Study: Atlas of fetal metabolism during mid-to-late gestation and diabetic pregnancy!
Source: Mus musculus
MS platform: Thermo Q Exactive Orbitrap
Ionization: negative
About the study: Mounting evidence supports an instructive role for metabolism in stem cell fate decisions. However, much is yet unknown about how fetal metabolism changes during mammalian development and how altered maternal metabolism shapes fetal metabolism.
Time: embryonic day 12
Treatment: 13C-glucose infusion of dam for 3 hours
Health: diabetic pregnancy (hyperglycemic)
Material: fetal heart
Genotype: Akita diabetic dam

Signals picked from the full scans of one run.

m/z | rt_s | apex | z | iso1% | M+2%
226.953 | 371 | 1.1e4 | - | - | -
141.015 | 374 | 1.6e5 | - | - | -
327.158 | 374 | 1.6e5 | 1 | 11 | -
203.103 | 374 | 1.4e5 | - | - | -
225.037 | 374 | 1.0e5 | - | - | -
544.307 | 374 | 8.8e4 | - | - | -
134.988 | 374 | 5.7e4 | - | - | -
195.074 | 374 | 2.8e4 | - | - | -
97.026 | 374 | 2.6e4 | - | - | -
184.951 | 374 | 2.5e4 | - | - | -
344.132 | 374 | 2.3e4 | - | - | -
344.101 | 374 | 2.3e4 | - | - | -
194.045 | 374 | 2.1e4 | - | - | -
139.036 | 374 | 2.1e4 | - | - | -
254.089 | 374 | 2.0e4 | - | - | -
222.086 | 374 | 1.9e4 | - | - | -
294.118 | 374 | 1.9e4 | - | - | -
312.111 | 374 | 1.6e4 | - | - | -
262.129 | 377 | 2.3e5 | 1 | 10 | -
158.117 | 377 | 2.3e5 | 1 | 11 | -
135.047 | 377 | 1.9e5 | - | - | -
73.028 | 377 | 1.8e5 | - | - | -
181.028 | 377 | 1.7e5 | - | - | -
99.044 | 377 | 1.6e5 | - | - | -
160.096 | 377 | 1.1e5 | - | - | -
383.202 | 377 | 1.0e5 | - | - | -
83.012 | 377 | 6.2e4 | - | - | -
381.223 | 377 | 5.8e4 | - | - | -
178.107 | 377 | 5.5e4 | - | - | -
353.155 | 377 | 5.2e4 | - | - | -
542.328 | 377 | 5.2e4 | - | - | -
204.087 | 377 | 4.9e4 | - | - | -
191.055 | 377 | 4.6e4 | - | - | -
206.102 | 377 | 4.6e4 | - | - | -
135.051 | 377 | 4.2e4 | - | - | -
128.070 | 377 | 3.6e4 | - | - | -
135.037 | 377 | 3.2e4 | - | - | -
260.149 | 377 | 2.9e4 | - | - | -
304.101 | 377 | 2.6e4 | - | - | -
227.103 | 377 | 2.6e4 | - | - | -
365.192 | 377 | 2.5e4 | - | - | -
88.003 | 377 | 2.4e4 | - | - | -
161.055 | 377 | 2.3e4 | - | - | -
334.197 | 377 | 2.2e4 | - | - | -
383.113 | 377 | 2.2e4 | - | - | -
356.119 | 377 | 2.0e4 | - | - | -
488.263 | 377 | 2.0e4 | - | - | -
102.033 | 377 | 1.8e4 | - | - | -
465.205 | 377 | 1.4e4 | - | - | -
141.054 | 377 | 1.2e4 | - | - | -
293.048 | 381 | 1.7e5 | - | - | -
146.023 | 381 | 1.6e5 | - | - | -
321.112 | 381 | 1.3e5 | 1 | 16 | -
296.134 | 381 | 1.2e5 | - | - | -
211.000 | 381 | 9.4e4 | - | - | -
116.034 | 381 | 9.3e4 | - | - | -
318.103 | 381 | 5.2e4 | - | - | -
157.010 | 381 | 5.0e4 | - | - | -
259.043 | 381 | 4.0e4 | - | - | -
406.147 | 381 | 3.8e4 | - | - | -
358.126 | 381 | 3.1e4 | - | - | -
86.036 | 381 | 2.8e4 | - | - | -
94.992 | 381 | 2.1e4 | - | - | -
185.117 | 381 | 1.4e4 | - | - | -
328.101 | 381 | 1.4e4 | - | - | -
135.023 | 384 | 1.9e5 | - | - | -
278.056 | 384 | 1.2e5 | - | - | -
303.057 | 384 | 9.4e4 | - | - | -
372.114 | 384 | 9.1e4 | - | - | -
135.049 | 384 | 7.2e4 | - | - | -
135.069 | 384 | 6.3e4 | - | - | -
135.039 | 384 | 5.2e4 | - | - | -
140.918 | 384 | 4.8e4 | - | - | -
346.117 | 384 | 4.8e4 | - | - | -
142.916 | 384 | 4.8e4 | - | - | -
267.024 | 384 | 3.6e4 | - | - | -
359.176 | 384 | 1.5e4 | - | - | -
146.081 | 387 | 2.4e5 | - | - | -
323.078 | 387 | 1.8e5 | 1 | 22 | 12
207.029 | 387 | 7.7e4 | - | - | -
78.917 | 387 | 7.3e4 | - | - | -
80.915 | 387 | 7.3e4 | - | - | -
158.982 | 387 | 5.5e4 | - | - | -
329.098 | 387 | 5.0e4 | - | - | -
135.071 | 387 | 4.9e4 | - | - | -
322.082 | 387 | 4.9e4 | - | - | -
135.017 | 387 | 4.8e4 | - | - | -
178.071 | 387 | 3.0e4 | - | - | -
456.129 | 387 | 2.2e4 | - | - | -
299.061 | 387 | 1.8e4 | - | - | -
406.128 | 390 | 2.1e5 | 1 | 18 | -
206.008 | 390 | 1.2e5 | - | - | -
192.987 | 390 | 1.1e5 | - | - | -
205.037 | 390 | 9.3e4 | - | - | -
258.982 | 390 | 8.7e4 | - | - | -
260.979 | 390 | 8.6e4 | - | - | -
274.051 | 390 | 6.7e4 | - | - | -
254.032 | 390 | 5.0e4 | - | - | -
96.979 | 390 | 4.9e4 | - | - | -
214.955 | 390 | 4.7e4 | - | - | -
216.953 | 390 | 4.7e4 | - | - | -
194.984 | 390 | 3.6e4 | - | - | -
211.082 | 390 | 3.6e4 | - | - | -
110.974 | 390 | 2.9e4 | - | - | -
184.989 | 390 | 2.7e4 | - | - | -
231.086 | 390 | 2.2e4 | - | - | -
226.038 | 390 | 2.1e4 | - | - | -
129.034 | 390 | 2.1e4 | - | - | -
191.033 | 390 | 1.7e4 | - | - | -
272.054 | 394 | 2.0e5 | - | - | -
139.983 | 394 | 1.6e5 | - | - | -
94.924 | 394 | 1.4e5 | - | - | -
320.091 | 394 | 1.2e5 | - | - | -
134.893 | 394 | 1.1e5 | - | - | -
201.076 | 394 | 9.5e4 | - | - | -
282.119 | 394 | 8.6e4 | - | - | -
411.081 | 394 | 8.4e4 | - | - | -
327.056 | 394 | 6.4e4 | - | - | -
303.001 | 394 | 5.2e4 | - | - | -
371.082 | 394 | 4.7e4 | - | - | -
218.940 | 394 | 4.2e4 | - | - | -
196.039 | 394 | 3.7e4 | - | - | -
136.890 | 394 | 3.6e4 | - | - | -
127.025 | 394 | 3.6e4 | - | - | -
199.060 | 394 | 3.0e4 | - | - | -
361.974 | 394 | 2.4e4 | - | - | -
220.937 | 394 | 2.1e4 | - | - | -
267.000 | 394 | 1.9e4 | - | - | -
92.927 | 397 | 1.7e5 | - | - | -
325.094 | 397 | 1.2e5 | - | - | -
304.015 | 397 | 8.9e4 | - | - | -
196.064 | 397 | 8.6e4 | - | - | -
330.060 | 397 | 5.2e4 | - | - | -
99.007 | 397 | 4.4e4 | - | - | -
383.045 | 397 | 4.4e4 | - | - | -
416.140 | 397 | 4.2e4 | - | - | -
160.841 | 397 | 4.0e4 | - | - | -
219.086 | 397 | 4.0e4 | - | - | -
386.129 | 397 | 3.8e4 | - | - | -
150.885 | 397 | 3.6e4 | - | - | -
152.882 | 397 | 3.6e4 | - | - | -
134.864 | 397 | 3.6e4 | - | - | -
331.114 | 397 | 3.2e4 | - | - | -
162.838 | 397 | 3.2e4 | - | - | -
372.085 | 397 | 2.8e4 | - | - | -
229.071 | 397 | 2.4e4 | - | - | -
98.955 | 397 | 2.3e4 | - | - | -
392.149 | 397 | 2.3e4 | - | - | -
402.107 | 397 | 2.2e4 | - | - | -
162.018 | 397 | 2.2e4 | - | - | -
363.970 | 397 | 2.1e4 | - | - | -
417.178 | 397 | 1.8e4 | - | - | -
188.066 | 397 | 1.6e4 | - | - | -
197.807 | 400 | 2.0e5 | - | - | -
195.810 | 400 | 1.4e5 | - | - | -
317.108 | 400 | 1.4e5 | - | - | -
199.804 | 400 | 9.9e4 | - | - | -
162.067 | 400 | 9.4e4 | - | - | -
316.079 | 400 | 8.3e4 | 1 | 32 | -
572.078 | 400 | 8.3e4 | - | - | -
289.079 | 400 | 7.6e4 | - | - | -
132.866 | 400 | 5.5e4 | - | - | -
472.129 | 400 | 5.5e4 | - | - | -
378.081 | 400 | 4.5e4 | - | - | -
344.081 | 400 | 4.3e4 | - | - | -
322.100 | 400 | 4.2e4 | - | - | -
324.097 | 400 | 4.1e4 | - | - | -
323.128 | 400 | 4.1e4 | - | - | -
96.970 | 400 | 4.1e4 | - | - | -
491.191 | 400 | 3.3e4 | - | - | -
478.149 | 400 | 3.3e4 | - | - | -
360.029 | 400 | 3.2e4 | - | - | -
294.086 | 400 | 3.1e4 | - | - | -
267.017 | 400 | 3.1e4 | - | - | -
289.069 | 400 | 3.0e4 | - | - | -
74.960 | 400 | 2.8e4 | - | - | -
442.120 | 400 | 2.8e4 | - | - | -
362.027 | 400 | 2.8e4 | - | - | -
328.061 | 400 | 2.7e4 | - | - | -
308.050 | 400 | 2.6e4 | - | - | -
170.832 | 400 | 2.4e4 | - | - | -
96.943 | 400 | 2.2e4 | - | - | -
251.096 | 403 | 2.2e5 | - | - | -
320.076 | 403 | 1.8e5 | - | - | -
160.060 | 403 | 1.8e5 | 1 | 17 | -
345.103 | 403 | 1.7e5 | 1 | 21 | 33
252.099 | 403 | 1.6e5 | - | - | -
286.069 | 403 | 1.6e5 | - | - | -
260.997 | 403 | 1.4e5 | - | - | -
285.120 | 403 | 1.3e5 | - | - | -
373.098 | 403 | 1.1e5 | 1 | 22 | -
262.995 | 403 | 1.1e5 | - | - | -
338.061 | 403 | 1.0e5 | 1 | 32 | 26
290.088 | 403 | 9.7e4 | - | - | -
292.089 | 403 | 9.5e4 | - | - | -
326.064 | 403 | 9.1e4 | - | - | -
254.106 | 403 | 7.8e4 | - | - | -
259.123 | 403 | 7.8e4 | - | - | -
255.109 | 403 | 7.5e4 | - | - | -
306.012 | 403 | 6.5e4 | - | - | -
322.073 | 403 | 6.2e4 | - | - | -
287.072 | 403 | 5.8e4 | - | - | -
195.029 | 403 | 5.5e4 | - | - | -
288.066 | 403 | 5.5e4 | - | - | -
132.056 | 403 | 4.9e4 | - | - | -
288.076 | 403 | 4.0e4 | - | - | -
236.077 | 403 | 3.3e4 | - | - | -
269.015 | 403 | 3.1e4 | - | - | -
284.099 | 403 | 3.0e4 | - | - | -
217.012 | 403 | 2.6e4 | - | - | -
353.089 | 403 | 2.6e4 | - | - | -
381.083 | 403 | 2.5e4 | - | - | -
339.199 | 403 | 2.4e4 | - | - | -
457.144 | 403 | 2.2e4 | - | - | -
346.070 | 403 | 1.9e4 | - | - | -
401.092 | 407 | 1.8e5 | 1 | 18 | -
176.008 | 407 | 1.8e5 | - | - | -
288.992 | 407 | 1.3e5 | - | - | -
290.990 | 407 | 1.2e5 | - | - | -
216.029 | 407 | 1.1e5 | - | - | -
222.064 | 407 | 1.1e5 | - | - | -
184.081 | 407 | 1.0e5 | - | - | -
189.087 | 407 | 8.4e4 | - | - | -
371.135 | 407 | 7.8e4 | - | - | -
192.050 | 407 | 7.1e4 | - | - | -
321.048 | 407 | 6.6e4 | - | - | -
490.176 | 407 | 4.2e4 | - | - | -
224.012 | 407 | 4.1e4 | - | - | -
118.035 | 407 | 4.0e4 | - | - | -
224.061 | 407 | 3.7e4 | - | - | -
377.155 | 407 | 3.6e4 | - | - | -
186.087 | 407 | 2.9e4 | - | - | -
258.976 | 407 | 2.7e4 | - | - | -
210.931 | 407 | 2.6e4 | - | - | -
214.048 | 407 | 2.5e4 | - | - | -
176.055 | 407 | 2.3e4 | - | - | -
300.129 | 410 | 1.9e5 | - | - | -
250.050 | 410 | 1.5e5 | - | - | -
250.059 | 410 | 1.1e5 | - | - | -
251.053 | 410 | 1.0e5 | - | - | -
249.046 | 410 | 8.0e4 | - | - | -
244.067 | 410 | 7.2e4 | - | - | -
252.066 | 410 | 7.1e4 | - | - | -
399.130 | 410 | 7.0e4 | - | - | -
208.934 | 410 | 6.4e4 | - | - | -
251.063 | 410 | 5.8e4 | - | - | -
385.115 | 410 | 4.9e4 | - | - | -
72.008 | 410 | 4.9e4 | - | - | -
375.114 | 410 | 4.7e4 | - | - | -
183.028 | 410 | 4.6e4 | - | - | -
256.049 | 410 | 4.6e4 | - | - | -
257.054 | 410 | 4.1e4 | - | - | -
216.050 | 410 | 4.1e4 | - | - | -
158.042 | 410 | 3.6e4 | - | - | -
344.091 | 410 | 3.5e4 | - | - | -
252.056 | 410 | 3.0e4 | - | - | -
172.039 | 410 | 2.6e4 | - | - | -
247.081 | 410 | 2.6e4 | - | - | -
139.006 | 410 | 2.2e4 | - | - | -
181.965 | 413 | 2.3e5 | - | - | -
189.075 | 413 | 1.1e5 | - | - | -
201.070 | 413 | 8.0e4 | - | - | -
376.065 | 413 | 7.6e4 | - | - | -
306.149 | 413 | 6.1e4 | - | - | -
161.008 | 413 | 4.0e4 | - | - | -
229.082 | 413 | 3.8e4 | - | - | -
360.086 | 413 | 3.7e4 | - | - | -
118.054 | 413 | 3.0e4 | - | - | -
115.016 | 413 | 2.4e4 | - | - | -
223.049 | 416 | 2.1e5 | - | - | -
217.039 | 416 | 2.1e5 | - | - | -
298.114 | 416 | 2.1e5 | 1 | 24 | 17
218.042 | 416 | 1.9e5 | - | - | -
381.071 | 416 | 1.7e5 | - | - | -
218.032 | 416 | 1.1e5 | - | - | -
239.076 | 416 | 1.1e5 | - | - | -
411.137 | 416 | 8.8e4 | - | - | -
585.123 | 416 | 8.5e4 | - | - | -
219.036 | 416 | 7.9e4 | - | - | -
135.044 | 416 | 7.9e4 | - | - | -
396.017 | 416 | 7.8e4 | - | - | -
272.999 | 416 | 7.1e4 | - | - | -
302.072 | 416 | 6.6e4 | - | - | -
220.039 | 416 | 6.6e4 | - | - | -
460.109 | 416 | 5.8e4 | - | - | -
286.977 | 416 | 5.6e4 | - | - | -
435.136 | 416 | 4.9e4 | - | - | -
198.060 | 416 | 4.6e4 | - | - | -
427.125 | 416 | 4.6e4 | - | - | -
369.120 | 416 | 3.8e4 | - | - | -
139.014 | 416 | 3.3e4 | - | - | -
337.090 | 419 | 1.4e5 | - | - | -
304.133 | 419 | 9.7e4 | - | - | -
338.094 | 419 | 9.4e4 | - | - | -
282.051 | 419 | 8.7e4 | - | - | -
312.106 | 419 | 8.7e4 | - | - | -
771.061 | 419 | 7.7e4 | - | - | -
205.070 | 419 | 7.1e4 | - | - | -
397.114 | 419 | 5.9e4 | - | - | -
896.075 | 419 | 4.8e4 | - | - | -
320.065 | 419 | 4.6e4 | - | - | -
327.086 | 419 | 3.8e4 | - | - | -
195.019 | 419 | 3.4e4 | - | - | -
282.064 | 419 | 3.2e4 | - | - | -
170.056 | 419 | 3.1e4 | - | - | -
190.031 | 423 | 1.9e5 | - | - | -
233.029 | 423 | 4.6e4 | - | - | -
184.932 | 423 | 3.4e4 | - | - | -
999.108 | 426 | 1.7e5 | - | - | -
182.935 | 426 | 9.1e4 | - | - | -
182.955 | 426 | 9.0e4 | - | - | -
811.585 | 426 | 6.9e4 | 1 | 62 | -
128.006 | 426 | 4.1e4 | - | - | -
374.035 | 429 | 1.8e5 | - | - | -
631.138 | 429 | 1.6e5 | - | - | -
250.020 | 429 | 1.4e5 | - | - | -
187.060 | 429 | 1.0e5 | - | - | -
756.152 | 429 | 7.6e4 | - | - | -
147.065 | 429 | 7.0e4 | - | - | -
207.989 | 429 | 6.7e4 | - | - | -
881.165 | 429 | 6.7e4 | - | - | -
937.599 | 429 | 5.9e4 | - | - | -
81.951 | 429 | 5.8e4 | - | - | -
198.006 | 429 | 5.1e4 | - | - | -
149.985 | 429 | 4.7e4 | - | - | -
182.019 | 429 | 3.0e4 | - | - | -
205.034 | 432 | 1.4e5 | - | - | -
231.098 | 432 | 1.1e5 | - | - | -
226.048 | 432 | 1.1e5 | - | - | -
249.066 | 432 | 1.1e5 | - | - | -
299.101 | 432 | 9.8e4 | - | - | -
249.035 | 432 | 9.3e4 | - | - | -
167.996 | 432 | 7.5e4 | - | - | -
106.979 | 432 | 7.1e4 | - | - | -
152.994 | 432 | 5.7e4 | - | - | -
222.061 | 432 | 4.9e4 | - | - | -
93.971 | 432 | 4.6e4 | - | - | -
197.974 | 432 | 4.4e4 | - | - | -
149.023 | 432 | 4.3e4 | - | - | -
182.929 | 432 | 3.4e4 | - | - | -
179.996 | 432 | 2.9e4 | - | - | -
193.013 | 435 | 2.0e5 | - | - | -
330.075 | 435 | 1.7e5 | - | - | -
440.036 | 435 | 9.0e4 | - | - | -
249.062 | 435 | 8.5e4 | - | - | -
242.079 | 435 | 6.9e4 | - | - | -
170.045 | 435 | 6.2e4 | - | - | -
404.112 | 435 | 5.5e4 | - | - | -
329.124 | 435 | 5.5e4 | - | - | -
119.975 | 435 | 5.2e4 | - | - | -
215.009 | 435 | 5.2e4 | - | - | -
318.158 | 435 | 3.6e4 | - | - | -
211.024 | 435 | 3.3e4 | - | - | -
318.032 | 435 | 3.1e4 | - | - | -
182.980 | 435 | 3.0e4 | - | - | -
112.039 | 435 | 2.7e4 | - | - | -
367.103 | 438 | 2.4e5 | - | - | -
143.033 | 438 | 2.0e5 | - | - | -
175.060 | 438 | 1.7e5 | - | - | -
248.071 | 438 | 1.6e5 | - | - | -
432.128 | 438 | 1.4e5 | 1 | 42 | -
199.036 | 438 | 1.2e5 | - | - | -
313.134 | 438 | 1.1e5 | - | - | -
387.164 | 438 | 9.8e4 | - | - | -
438.148 | 438 | 9.1e4 | - | - | -
402.163 | 438 | 9.0e4 | - | - | -
309.120 | 438 | 8.5e4 | - | - | -
308.117 | 438 | 7.8e4 | - | - | -
372.129 | 438 | 6.8e4 | - | - | -
209.008 | 438 | 6.0e4 | - | - | -
880.147 | 438 | 5.6e4 | - | - | -
371.117 | 438 | 5.3e4 | - | - | -
217.071 | 438 | 4.7e4 | - | - | -
136.039 | 438 | 4.4e4 | - | - | -
182.008 | 438 | 4.1e4 | - | - | -
436.157 | 438 | 4.1e4 | - | - | -
146.023 | 441 | 2.3e5 | - | - | -
180.029 | 441 | 2.2e5 | - | - | -
309.087 | 441 | 2.2e5 | - | - | -
630.119 | 441 | 1.9e5 | - | - | -
308.082 | 441 | 1.8e5 | - | - | -
173.044 | 441 | 1.7e5 | - | - | -
103.997 | 441 | 1.3e5 | - | - | -
182.065 | 441 | 1.2e5 | - | - | -
369.110 | 441 | 1.2e5 | - | - | -
368.107 | 441 | 1.2e5 | - | - | -
755.133 | 441 | 1.2e5 | - | - | -
370.114 | 441 | 1.2e5 | - | - | -
203.055 | 441 | 8.2e4 | - | - | -
182.970 | 441 | 7.2e4 | - | - | -
195.029 | 441 | 6.3e4 | - | - | -
379.144 | 441 | 5.9e4 | - | - | -
434.135 | 441 | 5.8e4 | - | - | -
125.016 | 441 | 5.7e4 | - | - | -
184.072 | 441 | 5.2e4 | - | - | -
232.024 | 441 | 5.2e4 | - | - | -
312.131 | 441 | 5.0e4 | - | - | -
125.034 | 441 | 5.0e4 | - | - | -
136.050 | 441 | 4.8e4 | - | - | -
144.037 | 441 | 4.6e4 | - | - | -
